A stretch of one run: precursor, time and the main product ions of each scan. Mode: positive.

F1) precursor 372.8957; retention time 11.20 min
354.881:100 355.879:68 346.870:58 323.924:58 356.887:58 324.999:53 372.897:51 190.855:48 320.672:48 180.957:45 262.065:45 337.893:44 311.071:43 262.967:42 292.088:42 314.944:42 172.115:40 114.064:39 230.049:39 309.977:39 350.855:39 147.056:38 297.108:38 306.880:38 128.040:37 205.025:37 215.024:37 288.946:37 358.950:37 148.077:36 259.073:36 330.181:36 362.913:36 179.007:35 370.207:35 228.132:34

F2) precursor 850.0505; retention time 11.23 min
807.993:100 696.043:36 847.206:31 673.354:28 650.867:26 790.641:25 502.000:25 832.225:24 815.604:23 780.481:22 816.303:21 847.307:20 681.768:19 626.018:17 809.030:17 766.644:16 810.020:14 276.274:4 511.301:4

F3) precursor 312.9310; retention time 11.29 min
294.917:100 276.909:84 139.042:43 259.877:43 282.025:42 243.755:39 299.897:39 269.916:38 299.712:37 286.040:36 306.667:36 181.099:36 225.099:36 141.073:34 156.078:33 293.881:33 232.938:32 290.879:32 234.890:32 258.897:32 289.910:32 298.147:32 273.919:31 161.197:30 264.905:30 121.096:29 153.008:29 213.115:29 295.130:29 227.001:28 224.122:28 311.179:28 179.202:27 311.127:27 164.978:26 234.038:26

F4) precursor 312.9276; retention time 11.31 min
312.928:100 276.906:72 272.917:37 122.057:35 294.914:24 258.900:23 269.905:23 290.904:23 296.921:23 270.063:22 288.963:22 286.901:22 300.897:22 143.004:21 152.954:21 238.086:21 273.732:21 268.090:20 263.880:19 214.919:19 254.216:19 272.028:19 220.092:18 253.069:18 260.012:18 259.922:18 234.945:17 303.150:16 178.056:16 200.090:16 225.061:16 252.011:16 265.061:16 276.949:16 282.887:16 294.130:16

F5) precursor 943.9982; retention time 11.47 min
943.991:100 603.575:30 754.082:25 768.307:19 819.361:19 799.330:18 800.253:18 718.890:17 821.736:17 801.384:17 761.680:16 645.136:15 556.158:15 832.074:14 760.884:14 656.143:13 715.769:11 825.234:9 474.749:9 735.065:8 869.048:7 929.358:6 807.311:6 929.922:6 99.133:5 319.974:5 624.635:5 191.925:2 431.920:2

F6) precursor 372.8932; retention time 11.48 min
354.876:100 372.894:44 355.882:43 318.860:36 356.869:34 147.022:30 343.254:28 276.942:27 304.987:27 356.915:27 300.676:26 329.881:25 334.029:25 256.038:23 333.070:23 347.070:23 250.117:23 299.030:22 187.181:22 290.916:22 325.102:22 352.063:22 222.105:21 324.117:21 313.013:20 352.988:20 147.109:19 356.092:19 369.407:19 318.365:19 336.870:19 338.876:19 371.160:19 316.898:18 339.147:18 275.079:18

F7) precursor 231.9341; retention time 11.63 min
212.915:100 216.935:100 194.903:92 195.053:82 205.039:75 230.130:73 160.063:71 160.038:67 212.014:65 123.049:64 142.987:61 185.130:61 192.016:60 161.066:59 230.106:59 193.122:58 175.042:57 138.017:55 156.959:55 169.059:55 179.039:55 174.012:54 191.944:54 208.964:54 214.916:54 166.150:53 175.118:53 134.944:51 186.925:51 180.917:49 196.916:47 198.927:46 147.964:43 144.958:42 165.970:42 213.069:41

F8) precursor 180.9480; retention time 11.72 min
124.976:100 141.962:80 97.972:58 123.003:53 140.019:52 128.950:50 159.967:50 136.935:45 150.078:45 162.939:45 139.011:44 156.991:44 125.938:43 137.051:41 163.035:41 135.004:40 156.075:39 99.933:38 144.934:37 121.090:36 152.952:36 134.943:34 101.955:32 132.001:31 130.995:28 155.966:28 148.976:26 170.975:24 176.978:22 127.988:19 158.968:17 136.066:13

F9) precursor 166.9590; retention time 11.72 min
133.978:100 127.027:60 131.013:39 151.090:37 137.063:36 137.089:33 112.979:32 122.035:32 124.974:31 141.063:31 142.990:30 143.111:30 144.050:30 150.112:30 132.058:29 143.989:27 135.094:24 142.182:24 123.047:23 136.108:22 146.025:22 134.939:21 126.101:20 155.024:20 158.187:8 110.959:3

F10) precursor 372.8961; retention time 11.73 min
354.885:100 372.898:71 356.894:60 346.882:55 109.992:53 223.075:53 325.938:53 221.037:53 304.675:53 336.874:53 354.106:52 345.383:51 311.846:50 272.893:49 281.864:48 348.921:47 280.081:46 247.867:45 296.027:45 294.905:43 320.857:43 336.904:43 241.874:41 284.039:41 330.911:41 298.869:40 306.382:40 352.862:40 356.122:40 354.002:39 99.046:37 148.056:37 206.043:37 219.013:37 339.902:37 357.146:37

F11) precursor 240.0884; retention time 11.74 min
240.089:100 122.019:74 140.034:59 196.980:43 120.085:37 198.044:34 152.934:28 191.039:27 143.030:27 205.002:27 191.939:26 173.058:26 225.019:25 200.929:24 137.068:23 157.008:23 134.906:22 180.001:22 194.102:22 216.967:22 169.991:21 186.931:21 216.932:21 198.958:20 215.079:20 182.093:19 118.916:19 162.944:19 178.040:18 196.102:17 197.921:17 232.907:17 152.909:16 149.018:15 209.082:15

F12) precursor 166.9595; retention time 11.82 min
133.981:100 147.995:69 144.996:65 143.106:58 135.978:57 134.976:56 142.987:53 128.951:48 136.975:48 106.968:46 99.955:45 139.032:44 125.974:42 141.030:42 142.966:42 154.035:41 164.022:38 126.001:37 108.962:33 134.065:33 115.968:32 134.003:31 156.200:29 143.998:27 152.954:26 136.171:23

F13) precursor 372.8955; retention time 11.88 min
354.885:100 372.897:46 242.909:41 288.898:41 259.935:41 295.075:37 303.992:37 328.892:37 356.875:37 317.057:34 290.062:32 297.897:32 320.985:32 120.022:32 362.428:32 210.072:31 314.855:31 318.060:31 329.870:31 355.912:31 311.874:30 325.404:30 353.374:30 366.855:30 180.948:29 149.122:28 256.972:28 352.100:28 354.945:28 134.948:27 199.095:27 162.941:26 370.218:26 262.999:26 319.850:26 320.878:26

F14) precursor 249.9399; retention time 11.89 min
234.951:100 198.933:47 136.061:40 216.941:23 151.007:18 203.933:17 230.924:17 232.929:17 212.921:15 208.014:15 230.061:15 194.917:15 136.089:15 163.966:15 132.177:14 145.011:14 203.973:14 221.040:14 125.069:14 168.976:14 210.121:14 158.929:13 215.882:13 182.005:13 202.077:13 99.971:13 179.002:13 200.002:13 154.955:12 204.087:12 217.946:12 161.066:12 213.025:12 186.846:12 214.948:12 102.079:12

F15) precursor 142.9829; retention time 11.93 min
133.979:100 124.975:82 134.941:81 142.980:76 97.960:45 115.969:45 134.978:45 106.962:44 130.961:35 126.023:18 134.171:14

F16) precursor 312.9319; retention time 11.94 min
294.913:100 299.904:33 278.900:24 276.905:23 261.933:20 196.079:18 270.063:18 222.998:18 248.130:18 258.898:18 97.013:17 255.091:17 191.083:17 296.854:17 296.909:17 193.941:17 270.917:17 122.061:16 266.932:16 276.866:16 298.821:16 241.745:15 275.894:15 285.018:15 308.907:15 164.062:15 263.086:15 295.914:15 181.113:14 150.049:14 225.007:14 246.901:14 290.069:14 311.099:14 202.898:13 287.943:13

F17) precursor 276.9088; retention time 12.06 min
198.929:100 234.954:87 198.958:70 216.964:68 216.939:62 252.967:51 200.947:49 134.945:47 231.105:47 199.002:46 206.965:43 212.919:43 182.953:41 227.039:41 205.016:40 206.871:39 208.057:39 162.931:38 190.062:38 215.919:38 234.053:38 257.073:37 212.057:35 215.061:35 243.985:35 260.150:35 271.938:35 136.036:34 224.935:34 173.137:33 238.924:33 203.017:33 167.086:32 199.932:31 212.086:31 249.068:31

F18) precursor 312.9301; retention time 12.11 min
312.931:100 294.920:90 276.908:77 278.900:76 206.077:67 264.889:55 140.005:52 269.914:52 251.909:50 305.071:47 281.167:46 125.934:45 56.998:43 277.906:43 290.893:43 244.165:42 263.909:42 311.135:42 299.908:41 258.894:40 263.077:40 266.922:40 151.049:39 206.048:39 132.122:38 170.936:38 259.112:38 296.912:38 207.934:37 295.908:37 121.040:37 227.049:35 259.922:35 253.006:34 258.910:33 261.943:33

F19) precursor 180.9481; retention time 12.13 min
97.970:100 108.055:52 172.972:45 127.029:43 133.977:42 151.091:42 134.948:41 136.074:41 159.969:41 148.031:40 121.050:38 141.957:37 154.982:36 160.955:36 164.085:36 180.950:36 169.054:35 150.056:34 152.946:32 118.942:28 135.094:27 167.998:26 164.970:24 144.963:23 171.032:23 141.974:23 174.989:22

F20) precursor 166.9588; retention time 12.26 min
133.985:100 116.927:93 145.119:92 125.978:86 142.991:86 151.996:86 125.996:83 134.975:76 97.959:75 121.085:75 135.969:75 160.904:75 144.972:73 120.098:69 116.013:66 143.099:64 153.018:64 130.143:63 89.960:58 156.093:49 97.973:37 116.975:32 128.919:27 133.129:25 134.060:15

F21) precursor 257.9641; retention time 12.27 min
198.930:100 182.953:50 144.047:49 115.970:48 154.987:47 133.973:46 198.969:46 209.036:45 142.088:43 157.038:43 168.906:43 243.926:43 230.921:42 245.921:41 218.919:40 219.051:39 166.021:38 232.956:38 106.964:37 138.112:37 107.058:36 124.976:36 152.030:36 179.036:35 221.028:35 238.961:35 247.035:35 168.968:34 176.011:34 197.122:34 214.992:34 250.970:34 252.954:34 256.115:34 242.082:33

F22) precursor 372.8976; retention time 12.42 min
318.858:100 354.886:73 336.879:65 286.144:48 355.871:47 372.902:47 371.087:44 278.938:41 328.132:37 247.007:37 297.924:37 319.855:35 320.939:34 326.023:34 184.071:33 323.992:33 346.011:33 365.178:33 169.061:32 180.899:32 298.896:32 308.977:32 312.074:32 347.871:32 352.873:32 262.039:31 265.200:31 298.079:31 247.070:31 299.977:31 340.119:31 365.144:31 363.000:30 354.167:29 73.994:28 195.062:28

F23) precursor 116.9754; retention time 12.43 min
116.942:100

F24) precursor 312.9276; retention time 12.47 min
276.910:100 294.921:88 312.930:37 70.085:35 260.916:34 237.056:33 291.911:33 149.073:32 257.109:32 309.893:31 263.896:31 233.883:30 271.942:30 299.894:30 222.989:28 252.007:28 277.914:27 273.886:26 281.054:26 128.991:26 222.111:26 258.881:26 136.914:25 179.116:25 202.997:25 281.891:25 290.896:25 290.987:25 156.889:24 175.134:24 244.032:24 244.887:24 271.001:24 280.910:24 250.945:24 253.069:24

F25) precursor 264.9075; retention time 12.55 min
262.949:100 244.934:48 146.918:35 255.015:34 234.942:33 222.043:32 167.048:31 187.137:31 211.022:31 177.033:30 207.057:30 217.045:29 244.063:29 253.025:28 240.948:27 147.048:27 243.126:27 245.045:27 206.986:26 254.025:26 135.006:24 198.963:24 183.960:23 194.030:23 246.960:23 133.040:22 170.102:22 186.922:22 114.062:22 230.963:22 178.951:21 201.056:21 235.912:21 116.932:21 223.937:21 263.144:21

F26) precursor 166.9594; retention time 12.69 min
125.985:100 144.000:77 134.981:58 164.971:56 102.943:54 135.973:50 156.004:49 116.966:48 144.977:46 121.048:43 130.068:43 137.075:43 115.968:43 98.957:39 148.041:39 89.951:38 122.074:38 147.090:37 128.989:35 149.966:30 156.081:23 134.941:22 127.108:16

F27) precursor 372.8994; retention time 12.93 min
354.886:100 346.866:48 356.888:41 271.935:38 329.758:38 252.914:37 265.926:37 356.840:36 187.045:36 116.069:35 338.887:35 294.137:33 353.388:33 284.086:32 189.125:31 339.404:31 308.928:30 134.941:28 180.955:28 147.070:28 232.016:28 329.852:28 349.962:28 353.089:27 293.019:27 371.206:27 265.757:26 355.886:26 257.115:25 198.100:24 319.861:24 340.115:24 358.027:24 197.952:23 357.024:23 335.029:23

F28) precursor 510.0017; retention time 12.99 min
424.432:100 79.902:97 406.892:93 498.496:92 477.205:90 155.032:86 426.171:85 384.892:76 168.080:75 385.942:73 416.482:71 193.056:68 491.894:66 452.830:64 363.849:61 321.025:59 508.167:59 473.780:58 404.465:56 187.064:54 458.795:53 466.785:53 447.860:51 288.105:47 406.940:47 379.683:46 416.887:44 450.814:41 312.261:29 469.168:27 439.454:22 360.867:17 255.238:12 264.165:10

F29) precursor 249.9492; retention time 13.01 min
234.948:100 216.943:53 198.934:23 232.150:19 171.061:16 203.026:16 232.022:15 213.034:15 165.037:14 184.098:14 171.006:14 196.936:14 164.984:14 196.893:14 212.920:14 225.129:14 238.933:13 198.036:13 162.003:13 164.118:13 112.116:12 157.016:12 229.919:12 241.915:12 118.942:12 180.076:12 218.958:12 209.940:12 136.916:11 193.017:11 152.954:11 230.927:11 231.033:11 248.102:11 208.924:10 162.933:10

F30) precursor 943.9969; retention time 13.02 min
943.994:100 869.781:13 940.996:10 820.432:10 760.758:10 794.312:9 895.198:9 555.202:9 835.652:8 922.943:8 802.617:8 662.269:7 894.597:7 872.868:7 889.757:6 925.670:6 928.740:6 873.191:5 930.170:4 750.161:4 831.363:4 240.069:3 663.703:3 836.761:2

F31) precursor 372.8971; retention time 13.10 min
354.879:100 372.896:91 355.099:45 302.137:44 287.869:39 293.098:39 315.887:38 279.972:37 169.061:35 324.934:35 148.061:34 274.068:34 134.065:33 141.061:32 336.918:32 347.174:32 204.183:31 237.157:31 301.902:31 285.932:30 336.878:29 360.093:29 290.893:28 313.897:28 156.086:27 326.161:27 328.096:27 337.860:26 370.222:26 361.895:26 370.012:26 250.076:25 318.861:25 212.915:25 152.087:24 222.040:24

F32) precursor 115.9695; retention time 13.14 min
97.988:100 110.973:87 54.650:79 55.687:60

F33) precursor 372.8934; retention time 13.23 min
354.890:100 336.874:78 372.898:65 246.895:57 337.878:54 299.953:51 355.898:51 259.019:46 165.044:43 216.999:42 272.139:41 296.050:39 350.066:39 371.160:39 340.364:38 112.047:36 299.918:36 319.089:36 371.095:35 278.981:35 363.174:35 214.100:34 331.393:34 356.093:34 246.052:33 346.863:33 366.048:33 269.077:32 318.865:32 108.077:31 276.926:31 290.886:31 356.877:31 281.768:31 306.048:31 321.399:31

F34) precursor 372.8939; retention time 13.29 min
354.881:100 336.872:86 178.061:52 355.894:49 310.064:43 283.114:42 278.778:40 318.912:40 130.052:39 320.871:39 296.067:38 338.891:38 354.177:38 365.698:36 308.983:36 340.102:36 181.104:35 192.195:34 317.117:34 193.045:33 219.979:33 313.893:33 207.086:32 204.937:31 356.884:31 142.012:30 165.085:30 207.011:30 346.840:30 132.094:30 162.928:29 358.125:29 278.008:28 331.993:28 343.088:28 360.900:28

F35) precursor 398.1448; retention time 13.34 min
337.187:100 366.158:89 382.232:87 140.082:84 384.170:84 389.712:84 356.118:81 360.216:81 377.183:81 287.126:79 342.808:79 376.088:77 201.120:75 315.081:75 318.872:75 322.987:73 379.674:73 241.065:72 373.235:72 387.940:72 316.958:71 391.847:71 88.004:69 130.045:69 167.048:69 220.147:67 240.116:65 129.097:64 171.089:64 242.140:64 319.771:64 329.043:64

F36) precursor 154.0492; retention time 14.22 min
154.051:100 122.094:34 112.036:33 133.984:32 110.002:31 123.047:30 121.050:26 104.071:26 110.073:25 117.936:24 130.082:24 125.038:24 126.056:24 152.043:24 140.045:22 149.064:22 116.936:22 93.041:21 101.999:21 134.943:21 108.044:19 95.012:18 117.056:18 94.060:17 139.079:17 140.148:14 135.054:11 110.976:9 116.957:7 112.966:7

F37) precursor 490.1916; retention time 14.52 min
488.280:100 490.186:80 355.179:79 232.044:71 488.204:71 244.095:69 488.159:69 173.090:68 129.096:67 389.018:67 476.210:67 394.047:64 436.208:63 472.655:62 410.654:61 462.135:61 127.043:60 279.346:60 380.167:60 430.190:60 146.057:59 215.018:59 266.117:59 404.128:59 412.216:59 430.768:59 460.658:59 247.038:58 309.200:58 409.165:58 446.736:58 469.151:58 487.125:58 236.087:57 309.165:57 341.293:57

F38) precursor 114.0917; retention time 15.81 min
114.091:100 96.081:25 61.277:24 92.291:24 95.738:24 75.712:18

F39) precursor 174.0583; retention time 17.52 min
143.051:100 106.990:64 150.056:51 124.057:49 152.165:45 91.063:45 88.952:44 163.962:42 137.098:42 149.025:42 141.063:41 164.070:41 129.058:40 138.956:40 150.998:39 152.057:39 131.086:38 147.062:36 163.070:36 134.934:35 157.962:35 116.039:35 165.090:35 105.001:34 124.987:34 146.058:33 156.963:33 125.042:32 144.052:32 172.094:32 132.983:31 120.072:30

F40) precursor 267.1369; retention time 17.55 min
265.181:100 222.114:83 131.083:82 265.148:80 249.115:67 137.061:58 107.050:57 174.094:56 225.019:55 234.054:54 184.003:53 198.103:53 90.902:52 173.064:51 203.079:50 165.009:49 179.063:49 197.122:49 211.068:49 217.026:49 174.049:48 205.162:48 218.029:48 225.090:48 229.130:48 190.056:47 223.182:47 234.120:47 151.125:46 230.966:46 243.138:46 247.104:46 143.078:46 142.076:44 204.109:44

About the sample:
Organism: Mus musculus
Mass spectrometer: maXis
Study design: Mass spectrometry of mouse samples from a maternal immune stimulation model of autism. Samples cover feces, intestine, cecum, brain and serum, plus plant feed and control runs.
Material: feces
Title: Autism MIA mouse model 20140808
